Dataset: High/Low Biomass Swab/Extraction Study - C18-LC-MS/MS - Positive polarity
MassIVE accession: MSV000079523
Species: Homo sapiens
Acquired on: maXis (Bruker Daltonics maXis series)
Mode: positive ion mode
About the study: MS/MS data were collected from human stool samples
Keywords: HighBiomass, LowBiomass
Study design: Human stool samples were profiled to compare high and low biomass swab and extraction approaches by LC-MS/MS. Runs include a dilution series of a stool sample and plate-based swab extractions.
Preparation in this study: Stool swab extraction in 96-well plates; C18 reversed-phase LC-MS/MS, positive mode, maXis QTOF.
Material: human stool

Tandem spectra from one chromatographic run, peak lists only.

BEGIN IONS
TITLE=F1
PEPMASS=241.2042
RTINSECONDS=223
89.0618 206
105.0388 203
113.0937 180
121.1002 174
123.1176 443
138.9945 155
141.1451 188
148.0468 185
166.8924 236
178.9989 174
182.1515 212
183.1806 233
195.1091 230
197.0384 165
207.1762 180
208.0671 165
214.0808 185
217.0817 221
221.0750 191
223.1373 194
223.1741 174
241.2030 999
END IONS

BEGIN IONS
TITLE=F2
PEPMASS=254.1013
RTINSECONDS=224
113.0366 264
116.0753 269
146.0793 201
163.0746 252
167.0362 206
172.0963 999
178.9962 277
195.0976 214
212.0291 256
212.7912 206
214.9224 243
218.1082 222
219.1253 243
221.1075 239
233.0790 231
234.1030 281
235.1658 222
237.1059 285
239.1369 201
244.0845 201
247.0818 227
254.1029 751
END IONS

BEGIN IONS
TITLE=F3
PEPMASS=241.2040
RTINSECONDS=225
81.0725 208
99.0800 234
105.0333 382
109.1059 219
111.0814 189
123.1222 182
139.1117 182
140.0019 200
147.0856 271
160.9893 189
181.1279 227
183.0838 189
194.0663 189
195.1230 193
201.1832 186
207.1390 204
219.1107 252
221.0721 215
230.0717 223
231.0588 241
239.0724 238
241.2050 999
END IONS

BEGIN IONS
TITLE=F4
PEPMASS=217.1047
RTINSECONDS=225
105.0359 425
106.0396 200
111.9654 216
115.9854 316
121.1068 216
125.0594 279
135.0729 212
145.0288 237
148.0541 287
159.1229 196
167.0851 212
168.1147 246
176.0110 196
178.9983 233
185.0610 279
192.0277 216
195.0567 250
197.0217 241
205.0497 246
206.1102 258
207.0761 200
217.1058 999
END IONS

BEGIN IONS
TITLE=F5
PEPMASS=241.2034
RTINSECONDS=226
95.0878 264
105.0317 251
123.1158 372
133.0357 294
139.9807 264
140.1478 277
160.0648 238
160.9968 221
169.0802 255
173.0059 264
182.1247 221
187.0298 221
193.0788 320
197.9213 221
207.1390 294
209.0836 298
211.0244 255
215.0623 346
221.1076 251
225.1078 225
236.9774 225
241.2020 999
END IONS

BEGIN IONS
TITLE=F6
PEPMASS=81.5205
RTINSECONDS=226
78.4922 761
79.0177 999
END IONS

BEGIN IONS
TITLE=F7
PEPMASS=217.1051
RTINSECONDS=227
94.0823 281
95.0936 248
105.0320 411
118.9396 218
119.0849 214
138.0655 243
139.1071 239
160.9872 227
175.0891 235
177.0571 256
179.0124 285
180.0885 231
182.0844 206
186.0604 260
195.0552 239
198.0080 210
199.0838 420
204.0517 197
207.0303 227
207.0646 336
215.0173 227
217.1087 999
END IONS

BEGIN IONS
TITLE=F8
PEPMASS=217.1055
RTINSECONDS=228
105.0319 320
140.0278 207
158.0844 185
160.0497 242
169.0155 176
172.0428 264
176.0691 192
177.0042 160
179.0282 182
181.2216 163
185.0475 170
185.0664 189
193.0097 160
194.0220 254
195.0472 254
201.1115 232
202.9965 182
204.0505 242
205.0611 185
207.0818 364
214.0954 232
217.1038 999
END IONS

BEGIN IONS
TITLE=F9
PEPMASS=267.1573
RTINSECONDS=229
95.0819 201
101.0598 181
165.1300 221
171.0741 208
172.0979 201
172.1341 194
178.9963 208
183.0984 205
189.1293 181
197.0493 194
208.0789 211
209.1181 201
219.0900 188
222.0280 178
223.0957 178
235.0958 285
237.0753 198
249.1453 258
250.1855 191
254.1572 268
256.9445 265
267.1544 999
END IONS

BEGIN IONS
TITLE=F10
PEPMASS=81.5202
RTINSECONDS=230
79.0175 999
79.0817 76
END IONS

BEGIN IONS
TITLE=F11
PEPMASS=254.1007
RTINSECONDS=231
95.0839 206
158.0688 289
163.0806 381
168.0709 241
169.0285 215
172.0975 999
178.9990 241
181.0825 237
191.0757 232
195.1014 837
195.9989 276
197.0524 237
198.0584 294
201.0665 223
219.1402 237
221.1136 311
222.1021 272
224.1156 215
229.9933 259
237.2254 263
239.1401 451
243.1568 250
END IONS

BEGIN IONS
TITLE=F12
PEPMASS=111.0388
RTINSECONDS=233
79.0164 679
87.0024 481
88.0210 999
90.0024 631
97.0277 726
99.0095 641
107.0122 471
109.0414 434
END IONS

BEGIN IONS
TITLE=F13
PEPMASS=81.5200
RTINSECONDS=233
79.0164 999
END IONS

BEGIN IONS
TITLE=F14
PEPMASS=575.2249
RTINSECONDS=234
227.1376 173
234.0755 164
237.0446 156
245.9112 184
247.0848 173
259.1257 220
261.1093 267
265.1386 159
331.1566 237
337.1054 999
339.2440 173
365.1333 888
366.1367 228
368.1222 234
442.1458 167
442.5012 161
461.2012 159
477.1301 167
485.1588 195
490.1903 184
539.2617 170
571.9457 167
END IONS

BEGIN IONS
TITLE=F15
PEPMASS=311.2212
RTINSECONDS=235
99.0838 536
137.1022 572
151.0737 554
152.9809 518
155.1086 536
159.1151 518
164.0839 908
175.1462 527
207.1416 572
209.0747 527
209.1185 681
212.1794 509
213.0869 599
219.0726 563
239.1243 518
261.0975 572
275.1985 754
276.9276 563
283.0856 636
286.7031 654
293.2111 999
309.2087 518
END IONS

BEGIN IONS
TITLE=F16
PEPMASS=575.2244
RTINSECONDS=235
89.0580 158
149.0546 158
162.0882 174
163.0757 169
186.1143 174
211.1352 180
261.1110 338
263.1297 188
265.1255 188
307.1147 177
337.1031 735
339.2218 193
363.1644 161
365.1372 999
365.1856 253
366.1350 199
367.1574 163
377.6854 166
467.0904 218
518.0831 161
572.2781 169
572.5064 163
END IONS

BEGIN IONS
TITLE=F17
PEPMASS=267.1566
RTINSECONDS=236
105.0285 269
113.0407 233
126.9518 229
147.0492 269
147.0806 238
149.0935 233
161.0673 277
163.1161 317
165.1681 304
183.1078 260
184.0803 238
186.1090 493
197.0577 246
201.1367 286
209.0748 255
219.0633 246
229.0803 308
235.1230 317
244.0564 238
249.1474 295
251.1390 251
267.1566 999
END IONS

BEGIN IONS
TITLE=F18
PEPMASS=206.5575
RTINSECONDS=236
105.0337 999
106.0415 509
137.0556 637
147.1143 607
149.0790 666
160.9941 519
165.0889 578
166.0534 568
166.0790 744
166.9256 509
166.9821 715
167.0412 607
171.0817 539
177.0331 509
178.9987 500
185.0797 715
193.1090 548
194.1104 598
195.0534 676
196.0846 735
204.0344 617
204.0571 509
END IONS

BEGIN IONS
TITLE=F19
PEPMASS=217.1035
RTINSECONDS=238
85.0642 284
105.0319 606
146.9962 268
152.0406 366
153.9934 246
158.0912 279
166.1278 300
171.0661 360
172.0714 360
173.1083 273
176.0004 355
183.0991 339
193.0013 355
195.0438 606
195.0923 289
196.0599 349
199.9542 355
200.0679 502
201.1255 273
213.0725 273
215.0272 355
217.1060 999
END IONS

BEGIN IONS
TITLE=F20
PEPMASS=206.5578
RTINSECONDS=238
97.9925 306
105.0353 999
105.0672 219
105.0802 75
109.0643 364
143.0648 318
149.0693 104
160.9877 277
161.0043 329
162.0124 450
178.9935 104
180.1151 225
182.9868 277
185.0785 352
185.1069 329
194.0440 312
194.0939 225
195.0467 762
196.0376 294
196.1323 254
197.0048 248
204.0512 283
END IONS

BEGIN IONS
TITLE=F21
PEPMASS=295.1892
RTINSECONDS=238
119.0891 638
137.1325 759
149.1373 746
163.1456 746
172.0714 626
179.0174 903
189.0444 999
195.0507 782
197.0169 662
209.0835 746
209.1176 771
214.0982 746
223.0867 771
232.1328 999
236.1607 746
255.0231 662
267.1821 638
273.0933 710
275.2265 686
277.2133 794
278.2130 674
289.0917 722
END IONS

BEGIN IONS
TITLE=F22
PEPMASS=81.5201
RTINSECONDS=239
79.0164 999
END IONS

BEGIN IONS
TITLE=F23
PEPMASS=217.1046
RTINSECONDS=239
93.0686 319
101.0608 355
105.0292 762
135.1175 544
137.1278 319
138.0957 313
139.0553 337
145.1842 473
153.1260 343
159.1051 432
160.9886 455
163.0465 325
177.9787 331
187.1003 319
194.0107 343
194.0882 325
194.9395 325
195.0478 343
196.0514 372
196.0709 378
200.0679 390
217.1060 999
END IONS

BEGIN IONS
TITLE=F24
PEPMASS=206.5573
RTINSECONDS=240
81.0706 670
92.0262 560
105.0319 999
117.9376 549
125.9881 670
137.9649 604
141.9587 483
145.0166 483
147.9668 406
157.0653 439
161.0244 494
166.1046 648
168.0629 648
168.9947 483
175.0073 165
184.0695 604
194.0827 659
194.2268 406
195.0448 527
195.1033 472
197.0162 615
201.0605 461
END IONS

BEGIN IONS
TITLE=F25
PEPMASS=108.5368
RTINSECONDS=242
87.0042 564
97.0312 603
97.9885 139
98.5133 999
98.7517 208
98.7872 337
END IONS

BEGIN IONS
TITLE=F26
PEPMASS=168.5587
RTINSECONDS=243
105.0326 999
110.0528 314
126.9698 500
126.9877 400
133.0998 328
133.9614 264
133.9936 264
140.0747 514
144.0057 357
145.0047 371
145.0526 414
145.9952 414
146.0288 314
146.0769 421
148.0564 507
151.0934 357
151.1398 271
151.9475 378
153.0179 435
156.0653 421
157.0480 342
167.0336 364
END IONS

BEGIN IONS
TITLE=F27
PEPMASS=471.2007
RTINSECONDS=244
131.0822 186
166.0560 183
166.0867 260
170.1053 218
170.9179 202
179.1824 196
233.0806 504
240.1771 206
250.8209 202
256.0242 222
261.1116 999
282.1866 202
288.1358 186
303.0761 190
309.1443 302
310.1466 218
323.0547 212
327.1198 260
343.1404 193
369.1261 186
407.1482 225
468.2873 199
END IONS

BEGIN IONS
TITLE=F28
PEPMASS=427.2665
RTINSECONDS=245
86.0628 52
97.0637 55
102.0667 62
113.0979 53
114.0917 163
128.0789 54
179.0003 62
211.9045 53
228.1244 72
229.0473 59
241.1455 59
295.1265 53
300.1171 63
313.1334 59
319.6794 53
328.1201 55
340.6736 56
367.1691 103
393.2582 74
417.1905 54
424.7738 76
427.2682 999
END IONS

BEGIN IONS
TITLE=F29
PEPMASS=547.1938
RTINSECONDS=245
162.9044 94
194.0911 100
213.1160 97
233.0777 175
234.1211 96
249.0513 96
294.1062 113
307.1462 92
321.1706 89
326.9507 99
335.1841 107
337.1040 999
338.1063 263
341.3859 104
371.0231 96
382.0605 89
385.0901 94
392.1565 104
459.3201 88
518.1603 92
522.2869 91
526.9873 120
END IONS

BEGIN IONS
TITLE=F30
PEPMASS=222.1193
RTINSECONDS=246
113.9652 579
125.0927 453
131.0055 504
138.8632 638
149.0062 437
149.0960 445
158.0512 562
161.0976 403
170.9803 353
171.0636 588
180.0217 562
192.1433 562
192.8853 487
193.0538 688
194.1050 462
198.9518 361
201.1001 479
202.1107 588
213.0464 386
213.1219 512
218.0729 613
222.1216 999
END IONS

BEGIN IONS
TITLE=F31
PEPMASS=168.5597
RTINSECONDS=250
84.9671 359
95.8863 151
96.9973 349
97.0697 281
105.0344 999
105.1020 135
106.0335 229
107.0370 198
115.0068 333
123.1039 260
127.0483 291
127.0758 370
131.0049 187
133.0186 328
140.9752 245
143.0008 208
146.0314 187
148.0469 203
149.9617 213
157.0508 354
166.0558 593
167.0415 395
END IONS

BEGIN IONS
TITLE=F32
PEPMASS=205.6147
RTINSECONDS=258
81.0728 160
99.0443 129
105.0326 208
123.1215 250
128.0744 160
133.0563 145
151.0690 145
157.0724 149
162.0682 158
164.9826 145
167.0892 383
169.0555 193
176.0926 259
180.1071 127
185.1005 576
186.1037 138
194.1073 922
194.1431 147
195.0646 204
197.7842 129
198.0975 131
203.1102 999
END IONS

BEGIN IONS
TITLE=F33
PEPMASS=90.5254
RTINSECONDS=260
79.0174 616
88.0249 999
88.0982 35
END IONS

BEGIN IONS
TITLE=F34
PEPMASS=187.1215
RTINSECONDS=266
95.0898 429
97.9917 363
105.0348 459
109.0706 281
113.0621 296
113.0959 466
118.9635 274
137.1001 340
145.0169 511
146.0314 252
153.1263 392
157.0332 311
157.0581 333
163.1128 215
165.9794 451
168.0915 348
169.0851 296
175.1154 392
178.0958 429
187.1217 999
END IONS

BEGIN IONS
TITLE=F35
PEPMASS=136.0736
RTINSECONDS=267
94.0804 419
98.9732 37
136.0746 999
END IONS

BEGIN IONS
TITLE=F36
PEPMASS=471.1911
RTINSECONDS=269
161.0221 276
209.0491 502
210.1718 304
223.0364 281
227.0579 419
233.0777 405
245.1138 336
259.0939 276
261.1098 750
273.1133 350
291.1238 368
301.0996 354
319.1609 350
335.2281 295
339.1271 341
389.1821 295
415.2155 281
418.1660 354
453.2475 400
455.2206 516
469.3195 414
471.1915 999
END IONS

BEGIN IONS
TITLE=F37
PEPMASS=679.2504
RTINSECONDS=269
184.0724 104
188.1292 95
227.0569 97
277.1001 97
288.3217 102
311.2543 92
335.1861 114
335.2154 110
337.1033 614
338.1099 249
349.1701 94
351.1233 91
365.1359 999
365.1978 202
366.1402 257
390.0573 118
397.2126 94
467.1298 132
471.1867 140
535.5749 94
556.1846 94
669.3120 95
END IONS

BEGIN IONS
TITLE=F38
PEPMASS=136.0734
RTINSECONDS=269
90.0704 19
94.0649 179
97.9886 198
122.0253 246
124.0454 216
125.0261 186
133.0564 224
136.0728 999
END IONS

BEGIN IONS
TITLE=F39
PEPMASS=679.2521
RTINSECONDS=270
251.1046 90
267.0830 153
267.1024 90
283.0246 89
285.1082 86
293.0138 101
308.9925 90
337.1060 410
337.1463 173
341.1659 104
349.2593 89
350.8774 114
351.2119 286
363.1802 101
365.1372 999
366.1471 240
367.2005 92
371.1805 114
380.1009 133
471.1912 173
471.2486 125
522.1466 98
END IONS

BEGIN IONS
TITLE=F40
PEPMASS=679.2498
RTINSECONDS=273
111.0813 153
223.1045 112
229.0787 107
267.0898 193
285.1026 115
337.1033 740
337.1562 100
338.0658 103
338.1106 138
339.1085 119
351.1266 98
351.2137 668
353.2336 107
365.1351 999
365.1803 104
366.1364 473
366.1868 106
366.2211 112
387.2075 135
471.1818 101
489.1519 101
545.7493 100
END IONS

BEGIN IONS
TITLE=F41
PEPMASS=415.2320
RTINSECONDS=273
125.1015 313
177.0543 319
183.0460 335
229.0741 345
257.1516 308
279.1390 367
283.0423 324
285.0970 978
294.1403 303
314.0613 404
319.0932 345
334.1080 345
349.1735 330
357.2091 356
369.2215 361
373.1516 330
383.1766 303
383.6750 367
386.1890 462
387.2160 537
400.2342 292
415.2314 999
END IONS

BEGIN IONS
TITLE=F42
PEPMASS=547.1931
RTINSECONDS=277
118.0111 110
179.1185 115
233.0750 198
233.1365 130
249.1486 112
259.0905 112
265.0804 121
337.1040 999
337.1703 133
338.1070 425
339.1025 234
361.1632 166
405.6973 113
409.2611 112
411.7021 106
435.2456 112
443.0241 128
450.9221 113
453.9543 106
471.2508 124
485.1967 139
488.2993 121
END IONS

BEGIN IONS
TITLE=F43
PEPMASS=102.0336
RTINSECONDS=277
78.8696 35
79.0176 457
80.0161 119
88.0219 999
97.0298 469
END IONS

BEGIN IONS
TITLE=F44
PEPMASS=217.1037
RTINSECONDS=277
105.0353 666
114.0896 247
136.0752 262
149.0620 371
149.1324 233
153.9687 262
158.0828 214
161.0219 300
169.9913 224
172.0975 238
176.0966 247
178.1274 257
182.0360 257
194.1147 252
195.0535 271
198.1506 262
202.0825 276
203.0389 257
205.0809 252
207.0588 342
214.1186 219
217.1050 999
END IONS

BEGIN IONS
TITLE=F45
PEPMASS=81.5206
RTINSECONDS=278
79.0188 999
79.5190 414
79.8313 263
END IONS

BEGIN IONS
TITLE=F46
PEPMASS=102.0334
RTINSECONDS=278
79.0175 557
84.9558 102
88.0231 999
90.9727 37
91.0295 102
91.9309 52
92.0759 25
97.0285 246
98.9158 77
END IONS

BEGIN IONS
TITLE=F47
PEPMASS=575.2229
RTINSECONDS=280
145.1007 157
204.0802 146
221.0959 154
261.1101 406
262.1107 165
286.0678 173
287.0438 152
337.1063 999
357.1922 154
365.1362 615
366.1316 211
366.1987 263
367.1412 219
386.0938 149
387.2275 173
405.2293 165
407.0444 173
416.0669 146
520.2631 162
559.1005 157
563.7878 157
575.2223 152
END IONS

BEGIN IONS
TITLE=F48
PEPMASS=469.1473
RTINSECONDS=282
123.0398 46
159.0451 41
167.1082 41
213.1132 51
229.1467 45
233.0855 48
239.1522 41
241.1642 55
261.1098 85
271.1060 45
277.0834 40
277.1827 52
322.0443 41
323.1556 40
367.1578 40
367.2264 45
367.7066 48
381.0925 43
387.2155 45
413.1599 50
467.2540 58
469.1472 999
END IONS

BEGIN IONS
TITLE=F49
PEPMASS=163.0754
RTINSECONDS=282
84.9561 316
102.9726 354
105.0331 999
105.0775 247
106.0375 386
116.0025 367
120.9799 196
121.9726 202
122.0582 341
122.9671 234
131.0503 51
138.9851 360
139.9807 209
143.0768 398
144.0869 101
144.8588 145
149.9762 341
163.0730 639
END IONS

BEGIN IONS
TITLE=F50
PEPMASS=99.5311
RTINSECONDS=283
88.0254 645
97.0306 999
END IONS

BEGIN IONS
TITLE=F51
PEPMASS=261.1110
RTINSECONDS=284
91.0543 83
106.0867 83
119.0480 73
137.0558 81
144.0035 86
148.0638 81
149.0719 78
153.0918 86
162.0075 97
200.1316 100
205.0982 86
209.1268 90
221.0545 126
226.0723 97
227.2217 86
241.1335 76
243.0452 76
243.0948 109
243.1264 100
248.0642 97
252.1549 88
261.1133 999
END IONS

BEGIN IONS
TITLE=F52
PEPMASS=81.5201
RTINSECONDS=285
75.0088 806
79.0172 999
79.5193 734
END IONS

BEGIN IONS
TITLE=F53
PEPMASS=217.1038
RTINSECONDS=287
105.0352 313
106.0764 236
118.9959 232
161.0901 206
165.0303 304
179.0003 219
181.0369 236
188.0671 223
189.0527 266
191.0453 253
192.0276 253
193.0898 283
195.0450 279
195.1007 270
196.0990 249
197.0098 223
198.0471 227
205.1094 249
206.0901 223
207.0617 253
215.0191 206
217.1040 999
END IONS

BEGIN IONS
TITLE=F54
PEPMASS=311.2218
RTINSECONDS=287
93.0744 653
105.0333 999
122.8965 739
125.0949 884
153.0647 672
161.0497 624
165.1325 624
165.1708 605
167.0336 538
211.0430 538
211.1326 663
212.1043 596
240.2326 577
265.0921 643
267.0587 586
267.1081 749
270.1771 538
275.1982 845
281.1424 643
293.2095 692
301.1583 557
311.2172 643
END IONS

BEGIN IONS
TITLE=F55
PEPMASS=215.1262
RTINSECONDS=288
84.0806 595
85.0661 628
105.0316 651
105.0541 999
129.0574 662
133.9753 752
157.0606 741
157.0980 662
165.0917 685
170.1621 662
177.0572 696
177.1286 763
184.0887 808
185.0746 729
187.8846 561
192.1021 628
199.1063 595
199.1736 606
201.0947 707
202.1221 729
207.0933 617
215.1295 617
END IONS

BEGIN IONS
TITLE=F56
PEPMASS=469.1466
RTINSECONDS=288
91.0543 187
99.0464 197
125.0950 242
155.1058 203
197.9997 200
227.1254 200
233.0780 190
245.1427 187
272.2039 210
348.1196 226
353.0894 187
362.7711 200
369.2016 206
378.1344 190
409.2052 206
410.0462 200
416.7241 245
431.2733 219
433.3443 219
453.2357 264
467.2967 226
469.1470 999
END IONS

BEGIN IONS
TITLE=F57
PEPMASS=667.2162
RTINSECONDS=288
160.9889 124
245.1544 118
251.1961 148
313.1021 122
331.1527 134
333.1727 126
335.2114 130
337.1053 660
338.1130 156
339.2480 182
343.1592 156
343.2890 138
353.1014 999
354.1063 144
355.0947 197
359.2203 136
413.1723 122
536.2055 154
562.1508 126
601.0696 124
625.4647 148
665.4324 136
END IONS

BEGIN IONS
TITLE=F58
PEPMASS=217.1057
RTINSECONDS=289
97.0305 177
105.0320 270
106.0580 146
118.0479 160
119.0502 171
124.0564 166
133.9638 143
139.0765 143
151.0666 255
155.0686 174
156.0480 154
178.9981 309
184.0778 146
186.0848 202
190.0573 174
195.0498 323
195.0940 202
198.0128 154
201.1510 149
205.0867 177
215.0273 157
217.1052 999
END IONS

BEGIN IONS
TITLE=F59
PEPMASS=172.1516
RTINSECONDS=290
81.0707 518
84.9598 385
88.0105 407
89.0187 503
97.0736 348
109.1038 385
112.9542 400
114.0913 999
116.0689 281
119.0870 326
128.1057 414
132.0035 496
133.0472 533
135.0221 392
147.0783 459
150.0132 414
153.1219 348
155.1028 511
156.1474 363
161.0826 340
168.1353 377
172.1514 777
END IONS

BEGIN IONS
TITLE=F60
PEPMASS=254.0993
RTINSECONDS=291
91.0542 180
109.0268 199
123.0772 164
127.1087 177
148.1022 205
163.0768 218
172.0961 999
179.1770 231
209.1322 205
211.0486 183
212.1313 196
214.0864 168
214.1243 297
222.1492 250
229.9990 243
230.1256 177
234.1301 164
243.0820 168
244.1495 174
247.0847 190
251.0948 171
254.0994 689
END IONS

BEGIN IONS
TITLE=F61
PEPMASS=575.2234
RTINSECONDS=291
93.0705 152
123.1191 169
125.0970 158
233.0804 207
261.1084 882
267.0389 174
337.1042 667
338.1052 229
345.1741 150
348.1821 150
365.1356 999
366.1418 343
372.0960 177
372.2149 169
407.1519 155
407.2202 155
412.1458 174
413.2201 161
451.2470 155
463.6678 152
555.2742 234
572.3638 201
END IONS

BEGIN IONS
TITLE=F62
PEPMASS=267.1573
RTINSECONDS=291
89.9496 167
99.0443 203
99.0818 189
181.1357 182
186.1098 164
190.0790 196
193.0841 203
197.1470 251
207.0987 174
209.1955 189
211.0659 214
220.1593 167
221.0955 196
227.0146 193
227.0596 171
233.1920 225
244.0191 178
249.1548 233
249.1893 193
257.0923 243
257.1515 200
267.1572 999
END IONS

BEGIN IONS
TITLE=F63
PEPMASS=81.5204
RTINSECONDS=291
79.0151 999
END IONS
